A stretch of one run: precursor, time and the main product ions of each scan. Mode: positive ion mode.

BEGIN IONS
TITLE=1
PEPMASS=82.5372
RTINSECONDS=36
56.0506 10
56.9652 75
58.9976 51
71.0285 16
71.9505 13
72.0291 18
74.9744 11
77.0085 100
78.0110 24
79.0003 13
79.0178 22
80.0342 38
END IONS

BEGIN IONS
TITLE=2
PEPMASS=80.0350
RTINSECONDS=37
56.9642 100
58.9966 13
68.9166 20
74.9745 12
76.9482 25
77.0082 40
END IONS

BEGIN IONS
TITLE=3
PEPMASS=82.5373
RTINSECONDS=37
56.9647 100
57.9919 9
58.9994 38
60.9580 13
71.9512 13
72.0291 5
77.0085 48
78.0377 5
79.0052 7
79.0182 38
80.0370 16
END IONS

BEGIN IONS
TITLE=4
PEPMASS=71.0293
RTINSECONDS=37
56.9639 41
58.9979 100
60.1834 49
61.3093 54
68.5259 46
68.9931 49
71.0288 28
END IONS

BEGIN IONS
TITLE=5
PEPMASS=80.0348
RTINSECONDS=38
45.1840 8
55.7279 16
56.9644 100
66.4460 6
67.5104 8
76.5154 34
77.0044 9
77.0080 19
END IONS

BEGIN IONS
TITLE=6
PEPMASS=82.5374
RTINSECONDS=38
56.9653 100
58.9970 13
60.9410 8
62.0242 9
64.9535 8
71.9513 38
77.0067 50
78.0094 12
79.0177 16
80.0348 8
END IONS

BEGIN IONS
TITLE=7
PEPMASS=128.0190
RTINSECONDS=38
56.9643 17
58.9609 10
68.9804 9
71.9516 17
75.9446 10
84.9592 27
86.9945 16
97.0087 11
102.9729 17
105.0052 10
118.0347 41
120.0302 9
120.9804 15
120.9868 11
123.0139 100
124.0138 15
125.0112 27
128.0215 7
END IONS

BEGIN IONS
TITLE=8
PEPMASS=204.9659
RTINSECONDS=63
81.0334 15
97.0304 5
99.0432 5
107.9535 5
109.0270 14
127.0383 100
136.0412 15
144.0434 5
189.1107 4
END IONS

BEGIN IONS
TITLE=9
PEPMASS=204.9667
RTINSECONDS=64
68.9972 5
81.0328 14
81.0684 15
91.0574 5
100.9317 6
105.0352 5
106.9622 5
109.0273 8
109.0347 15
127.0399 100
128.0421 9
155.0244 4
195.9694 8
END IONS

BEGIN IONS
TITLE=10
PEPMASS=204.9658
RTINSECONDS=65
77.0376 6
81.0334 18
83.0514 5
99.0475 11
109.0272 17
127.0396 100
128.0459 6
151.9823 4
175.0578 8
202.9620 10
END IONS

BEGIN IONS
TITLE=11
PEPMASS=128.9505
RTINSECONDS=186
55.9335 37
71.9317 12
78.9854 5
78.9979 13
82.0628 13
84.0825 22
84.9581 8
86.0033 11
88.0747 20
90.9038 6
90.9480 11
97.0080 100
99.0672 6
116.9671 5
120.0241 11
123.9441 8
125.0042 5
125.9607 27
END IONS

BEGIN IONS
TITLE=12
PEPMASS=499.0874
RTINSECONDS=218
126.0326 21
127.0411 17
165.0178 100
165.0312 18
179.0349 25
203.0326 39
205.0229 25
231.0289 30
232.0380 37
233.0447 73
234.0509 20
248.0295 20
249.0376 49
250.0459 52
250.0564 23
251.0501 22
285.0498 20
374.0673 17
END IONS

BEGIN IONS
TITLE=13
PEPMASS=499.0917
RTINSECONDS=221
127.0386 40
137.0225 53
165.0213 60
179.0352 32
203.0362 64
231.0261 58
231.0321 49
231.0476 28
232.0373 30
233.0438 80
234.0481 32
247.0212 44
247.0308 35
249.0357 77
249.0470 100
250.0427 38
250.0509 57
499.0956 48
END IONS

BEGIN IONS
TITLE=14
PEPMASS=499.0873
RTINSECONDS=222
137.0264 67
141.0195 34
165.0191 90
179.0361 35
203.0315 72
204.0358 28
231.0279 89
232.0342 39
233.0468 100
234.0458 28
247.0247 39
248.0297 64
249.0379 100
250.0520 98
271.0298 27
355.0406 36
373.0861 33
478.8254 39
END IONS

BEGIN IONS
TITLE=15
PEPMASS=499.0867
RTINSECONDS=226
137.0232 33
139.0389 30
165.0175 70
179.0326 45
193.0117 32
203.0317 48
203.0417 33
231.0288 52
232.0321 38
232.0401 31
233.0419 65
234.0510 37
244.0374 30
247.0248 38
249.0417 100
249.0539 44
250.0440 50
499.0922 40
END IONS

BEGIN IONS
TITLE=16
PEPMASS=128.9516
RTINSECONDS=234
55.9350 39
60.9865 12
82.0639 34
84.0821 12
88.0750 17
88.9529 11
91.0576 17
97.0081 100
108.9607 13
116.9641 32
120.0264 27
121.9664 15
123.9492 15
123.9666 16
125.0064 27
125.9619 12
126.9231 16
127.0406 22
END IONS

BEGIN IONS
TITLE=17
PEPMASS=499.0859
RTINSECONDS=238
135.0419 16
137.0224 29
165.0173 45
165.0228 45
179.0359 48
203.0345 70
231.0302 64
232.0334 28
233.0416 61
233.0550 20
234.0548 42
247.0208 27
248.0272 20
249.0420 100
250.0447 51
250.0506 40
374.0577 25
499.0866 37
END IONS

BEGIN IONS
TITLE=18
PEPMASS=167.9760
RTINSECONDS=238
80.9445 18
84.9587 43
98.9572 10
111.0070 13
114.9706 15
115.0420 9
115.0533 12
115.9709 13
116.9652 100
118.9594 10
120.9809 29
126.9520 10
134.9793 15
136.0442 10
138.9901 30
138.9969 34
139.9800 9
144.9691 10
END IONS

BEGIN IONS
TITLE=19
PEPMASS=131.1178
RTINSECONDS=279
83.0704 15
84.0751 17
88.0766 36
88.9692 11
97.0076 100
108.9579 9
111.0896 9
118.0345 9
120.0356 13
123.0207 16
125.0016 13
125.0184 17
125.9614 12
126.9242 13
126.9702 12
126.9963 19
129.1048 17
131.1165 61
END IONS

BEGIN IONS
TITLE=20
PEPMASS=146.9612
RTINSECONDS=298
88.9073 15
88.9545 35
90.0467 22
90.9063 12
97.0106 22
108.9600 100
112.0097 14
114.9682 16
115.9679 37
119.0720 15
122.0170 32
125.9187 14
125.9586 15
126.9699 19
127.0364 21
131.9752 16
138.0331 21
138.9274 14
END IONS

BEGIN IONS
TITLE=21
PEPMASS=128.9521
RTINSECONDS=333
45.0339 6
51.0239 4
55.9342 40
78.9988 12
82.0131 5
82.0590 6
82.0635 11
86.9546 4
88.0743 10
97.0071 100
98.9746 5
105.9350 12
120.0267 5
125.9607 5
125.9669 6
END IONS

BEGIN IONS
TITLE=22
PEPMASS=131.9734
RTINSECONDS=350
71.9291 6
74.9295 10
78.9968 8
84.9605 4
86.0848 5
86.0957 15
88.0745 10
90.8661 5
90.9044 9
90.9489 5
92.8994 5
95.0207 4
97.0079 100
99.0060 9
104.0619 4
110.9154 9
119.0332 5
125.9571 4
END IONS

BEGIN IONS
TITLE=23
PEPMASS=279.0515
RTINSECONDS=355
125.0267 18
127.0431 20
153.0184 34
163.0370 47
163.0466 14
177.0188 14
191.0397 21
203.0341 15
203.9375 14
219.0281 100
219.0389 78
219.9349 25
233.0508 51
235.0215 19
251.0557 32
251.0721 14
261.0416 23
279.0523 26
END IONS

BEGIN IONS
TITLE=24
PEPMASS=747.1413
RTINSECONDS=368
141.0179 29
231.0308 32
232.0419 38
233.0451 17
247.0195 37
247.0348 15
248.0299 24
249.0375 12
250.0472 41
287.0183 16
301.0331 16
353.0223 13
353.0318 14
356.0551 56
357.0621 58
371.0410 31
372.0478 100
373.0511 24
END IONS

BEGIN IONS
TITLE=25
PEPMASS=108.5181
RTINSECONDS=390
55.9343 40
61.0110 6
68.0148 11
72.9391 19
77.0390 8
77.9983 10
81.9115 6
86.0059 10
87.0039 100
90.9482 16
92.9517 12
96.0102 41
97.0098 32
99.0124 12
99.9463 12
106.0141 7
106.0274 6
106.9656 14
END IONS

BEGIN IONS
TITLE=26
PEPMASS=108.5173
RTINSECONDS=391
55.0177 5
55.9342 14
71.0825 17
72.9362 16
79.1140 10
81.9368 11
87.0039 100
88.0066 6
90.9471 39
94.0272 5
96.0093 39
97.0102 5
99.9475 11
106.0167 7
END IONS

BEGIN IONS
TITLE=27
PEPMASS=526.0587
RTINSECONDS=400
82.0591 38
126.0368 23
127.0359 48
168.0268 24
231.0237 28
232.0325 33
233.0526 41
234.0504 33
247.0235 41
250.0514 100
250.0657 41
251.0465 25
303.9728 23
312.9852 22
321.9704 23
342.9832 44
375.0812 28
426.9756 30
END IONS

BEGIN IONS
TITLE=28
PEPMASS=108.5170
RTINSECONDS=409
46.9544 5
47.0662 5
55.9346 11
57.9339 8
72.9361 10
81.9388 10
86.0068 9
87.0047 100
89.9375 5
90.9463 24
91.0532 5
96.0094 39
97.0090 14
97.9326 5
99.9480 26
101.0204 5
106.0146 14
106.9663 14
END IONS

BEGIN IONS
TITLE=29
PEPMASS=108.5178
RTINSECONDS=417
55.0548 15
55.9346 10
56.9648 12
57.9358 6
71.9400 12
72.9377 19
87.0038 100
87.1152 11
88.0049 9
88.9517 8
89.9527 7
90.9003 8
90.9478 48
96.0093 45
97.0091 12
97.0304 7
99.9460 7
106.0161 8
END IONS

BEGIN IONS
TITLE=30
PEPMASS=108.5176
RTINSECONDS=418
56.9644 11
65.0406 11
86.0068 7
87.0038 100
90.9489 13
91.0568 6
93.0095 9
96.0086 19
97.0094 12
98.1033 8
99.9494 16
105.0062 6
105.0142 6
106.0137 8
106.9637 11
END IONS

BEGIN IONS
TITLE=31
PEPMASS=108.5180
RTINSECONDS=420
54.0325 14
55.9337 38
56.9663 6
57.9355 30
71.9291 9
72.9385 29
83.9399 6
86.0067 10
87.0041 100
88.0055 9
90.9476 50
96.0095 51
97.0088 20
98.9406 10
99.9492 16
105.8707 11
106.0147 7
106.9672 10
END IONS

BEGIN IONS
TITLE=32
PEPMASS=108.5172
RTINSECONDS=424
55.9337 8
56.9652 19
57.9340 14
68.9498 26
72.9368 31
87.0053 71
90.9487 38
94.0110 13
96.0098 100
97.0086 26
97.0177 9
97.0267 9
99.9462 36
99.9527 27
102.0778 7
106.0154 25
END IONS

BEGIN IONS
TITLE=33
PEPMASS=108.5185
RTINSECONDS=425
55.9336 8
71.9545 8
72.9374 36
84.0409 13
86.0071 5
87.0047 100
88.9533 4
90.9022 6
90.9492 34
95.0478 8
96.0095 46
96.0163 11
97.0091 32
97.9527 7
98.0149 12
99.9477 11
106.0153 8
END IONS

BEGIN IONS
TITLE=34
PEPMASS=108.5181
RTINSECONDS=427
55.9374 22
56.9650 13
72.9286 10
72.9372 27
77.0167 5
77.9997 10
81.9368 5
86.0072 22
87.0033 100
90.9478 42
94.0126 6
95.0154 5
96.0100 44
97.0087 34
98.9512 10
102.9519 5
106.9617 11
END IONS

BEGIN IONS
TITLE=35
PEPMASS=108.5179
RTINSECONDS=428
55.9356 50
57.9361 7
67.9340 9
72.9370 37
82.0647 15
86.0093 7
87.0044 100
89.9389 13
90.9480 57
93.9542 8
96.0103 40
97.0090 33
99.9483 34
100.0075 9
101.9516 20
105.0021 13
106.0144 7
END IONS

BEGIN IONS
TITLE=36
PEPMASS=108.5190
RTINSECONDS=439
55.9356 19
56.9648 26
57.9349 10
72.9390 11
81.9363 16
84.9487 15
86.0057 17
87.0043 100
88.9520 15
90.9491 25
91.0533 18
96.0093 82
97.0090 32
97.0279 11
99.9473 52
102.9547 13
105.0143 13
106.0193 31
END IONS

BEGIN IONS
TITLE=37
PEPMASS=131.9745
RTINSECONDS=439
54.0090 9
57.9356 8
58.0558 13
84.0749 23
85.0718 18
86.0962 41
90.9024 14
97.0069 100
97.9911 9
99.0040 8
102.0937 8
120.0237 18
120.8717 7
125.0030 11
126.9202 7
126.9733 32
126.9996 8
129.1032 12
END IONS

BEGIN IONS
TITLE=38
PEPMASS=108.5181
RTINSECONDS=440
55.9333 17
57.9340 5
60.0442 5
72.9366 17
76.8891 5
81.9362 5
84.0146 6
87.0039 100
90.9465 15
96.0086 34
97.0072 12
98.8545 4
99.9464 7
101.9456 4
105.0149 8
106.0160 6
END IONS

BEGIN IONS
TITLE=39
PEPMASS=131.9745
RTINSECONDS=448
45.0549 14
56.9640 15
61.9312 19
68.9521 10
72.9338 10
74.9321 20
85.0788 15
86.0959 33
88.0745 27
90.9032 20
92.9032 12
97.0079 100
99.0035 26
108.9157 12
108.9562 13
116.0052 12
122.0161 14
129.1042 19
END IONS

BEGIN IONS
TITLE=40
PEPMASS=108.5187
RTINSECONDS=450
57.9341 5
67.0550 4
72.9404 6
87.0044 100
87.0976 5
90.9477 18
92.9514 5
96.0095 19
97.0098 39
99.9470 6
105.0163 5
106.0152 9
106.9616 5
END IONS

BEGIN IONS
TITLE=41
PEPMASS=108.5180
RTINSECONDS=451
45.0341 10
53.9412 13
55.9345 19
65.0373 11
69.9944 13
72.9365 13
81.9374 7
82.0662 6
86.0058 11
87.0042 100
88.9459 13
90.9495 15
93.9580 8
96.0092 30
97.0095 14
99.9469 16
105.0171 6
106.0163 44
END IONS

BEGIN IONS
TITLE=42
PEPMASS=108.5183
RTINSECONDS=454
55.9352 9
56.9648 20
57.9358 13
67.0551 7
72.9370 14
79.9372 7
86.0062 8
87.0039 100
88.0053 13
90.9026 6
90.9477 34
91.0533 9
92.0611 14
96.0095 34
97.0103 22
99.9476 20
106.0162 13
106.9646 17
END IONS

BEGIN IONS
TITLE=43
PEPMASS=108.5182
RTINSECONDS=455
55.9350 12
68.9517 4
72.9361 20
78.0012 7
85.0062 4
87.0046 100
88.0029 4
90.9474 21
95.0201 5
96.0093 39
97.0081 18
97.0277 7
99.9468 23
106.0149 13
106.9626 6
END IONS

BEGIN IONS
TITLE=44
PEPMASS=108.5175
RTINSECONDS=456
55.9324 21
67.9339 11
72.9362 17
81.9377 10
83.0495 13
86.0062 19
87.0045 100
87.9995 22
90.9491 23
94.0429 24
95.0097 10
96.0093 27
97.0085 34
99.9485 20
106.9647 13
END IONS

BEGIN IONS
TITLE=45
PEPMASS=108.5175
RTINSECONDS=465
55.9339 11
72.9380 4
81.0709 9
87.0040 100
87.0254 4
88.9117 17
90.9478 28
92.0592 4
96.0092 45
97.0090 14
97.0235 5
97.0280 7
97.9358 6
97.9502 4
99.9526 14
101.9472 8
105.0146 5
105.0729 5
END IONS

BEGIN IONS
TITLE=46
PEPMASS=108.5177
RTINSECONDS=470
55.9365 11
56.9642 10
57.9345 33
67.0532 8
72.9369 20
81.0443 6
87.0044 100
88.0039 6
88.9520 7
89.9401 8
90.9472 50
94.9938 28
95.0107 7
96.0101 40
97.0097 41
98.9606 6
99.9472 13
END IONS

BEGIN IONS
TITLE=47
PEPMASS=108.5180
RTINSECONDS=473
53.9403 7
55.9329 12
57.9352 16
72.9380 11
81.9389 16
84.9469 5
86.0050 10
87.0040 100
88.0045 9
90.9503 29
93.0590 6
94.0387 5
96.0097 68
97.0089 37
97.9336 8
99.9454 20
106.0168 6
106.9797 6
END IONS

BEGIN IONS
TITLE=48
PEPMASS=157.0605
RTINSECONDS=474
74.9313 40
86.0973 18
90.9459 18
91.0572 60
97.0078 100
108.9584 79
116.9716 19
118.0318 15
125.0027 45
125.9616 14
126.9699 26
130.0680 14
131.1149 36
135.9718 26
144.9609 16
146.9599 38
148.0194 19
153.9585 18
END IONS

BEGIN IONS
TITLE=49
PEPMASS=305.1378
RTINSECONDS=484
83.0009 16
95.0867 17
139.0755 17
148.0548 13
162.9692 12
164.1157 15
175.1508 16
204.8698 20
207.0168 14
223.1261 12
226.9317 15
244.1158 22
245.1128 14
245.1303 22
273.9120 12
302.1095 15
303.1796 25
305.1354 100
END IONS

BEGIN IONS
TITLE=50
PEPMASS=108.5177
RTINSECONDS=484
55.9355 19
57.9351 5
62.8878 7
77.0389 4
78.0013 9
81.9385 10
86.0068 5
87.0044 100
88.9572 11
90.9480 23
95.0067 7
96.0092 40
97.0107 23
98.9385 5
106.0156 16
106.9643 13
END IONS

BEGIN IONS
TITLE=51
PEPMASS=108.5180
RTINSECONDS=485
55.9364 8
81.9329 7
86.0070 14
87.0042 100
90.9477 12
90.9516 12
92.9833 9
96.0101 48
97.0096 31
97.9322 6
99.9427 5
99.9484 12
106.0141 10
END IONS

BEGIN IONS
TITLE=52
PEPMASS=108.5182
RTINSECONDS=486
57.9349 4
61.0474 17
87.0043 100
88.0042 9
88.0230 6
90.9475 21
91.9131 5
95.0116 6
96.0090 39
97.0095 34
99.9464 11
103.0184 8
105.0150 6
106.0153 24
106.9673 11
END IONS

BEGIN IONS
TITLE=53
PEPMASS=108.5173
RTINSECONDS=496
55.0549 6
56.9663 7
57.9351 6
65.0447 19
65.0552 4
67.0435 14
67.9339 5
72.9373 4
79.0562 5
87.0041 100
88.0040 5
89.9506 7
90.9479 17
96.0098 50
97.0097 38
97.0301 9
99.9443 11
106.0171 6
END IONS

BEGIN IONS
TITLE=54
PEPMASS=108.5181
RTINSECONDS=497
55.9344 9
72.9360 10
86.0064 7
87.0039 100
88.0038 5
89.9587 7
90.9468 17
96.0096 19
97.0093 20
99.9456 5
101.1259 9
101.9443 6
106.0170 10
END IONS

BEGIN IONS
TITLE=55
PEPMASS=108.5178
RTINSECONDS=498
57.9336 4
67.0181 6
67.0578 17
70.0381 4
72.9370 8
78.0009 8
79.0558 6
81.9398 7
87.0037 100
89.9536 11
90.9472 28
92.9469 7
94.0649 5
96.0092 28
97.0097 26
97.9406 17
99.9482 5
106.0156 14
END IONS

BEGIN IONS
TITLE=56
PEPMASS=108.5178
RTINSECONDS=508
54.9394 7
72.9375 15
83.0632 9
87.0040 100
88.0035 7
88.8951 9
88.9575 6
90.9462 11
93.9523 10
96.0092 21
96.9089 10
97.0096 21
97.0554 10
97.1220 16
97.9186 6
99.9497 15
106.0148 8
106.9632 7
END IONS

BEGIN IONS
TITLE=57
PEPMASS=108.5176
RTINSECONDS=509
57.9348 8
72.9359 9
79.9430 9
81.9377 17
86.0070 4
87.0045 100
88.0246 11
90.9464 10
90.9528 7
92.9501 8
93.0531 4
93.9622 16
95.0107 4
96.0102 34
97.0093 43
105.0171 5
106.0152 24
END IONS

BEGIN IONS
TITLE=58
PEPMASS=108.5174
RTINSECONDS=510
55.9331 12
56.9635 9
57.9339 10
71.9279 5
72.9379 29
74.9370 6
74.9762 11
81.9329 7
87.0043 100
88.0259 14
90.9473 46
96.0088 45
97.0098 42
97.9918 17
99.9482 8
106.0145 28
106.9612 10
END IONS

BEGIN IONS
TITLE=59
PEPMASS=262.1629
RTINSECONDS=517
79.0211 19
91.0542 37
95.0153 8
97.0299 5
117.0688 21
129.0678 6
129.0736 4
203.1244 100
204.1299 16
205.1221 5
234.9257 4
239.1504 5
END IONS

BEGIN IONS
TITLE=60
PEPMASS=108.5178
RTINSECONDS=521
55.0584 5
57.9358 6
77.9948 5
81.9401 6
86.9538 4
87.0046 100
87.0650 5
90.9463 26
92.9471 5
93.0597 9
93.9546 11
96.0103 62
97.0091 53
97.9914 6
99.9476 12
105.9351 9
106.0151 23
END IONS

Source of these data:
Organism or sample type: Dictyotales
MS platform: UHPLC-ESI-MS qTof
Preparation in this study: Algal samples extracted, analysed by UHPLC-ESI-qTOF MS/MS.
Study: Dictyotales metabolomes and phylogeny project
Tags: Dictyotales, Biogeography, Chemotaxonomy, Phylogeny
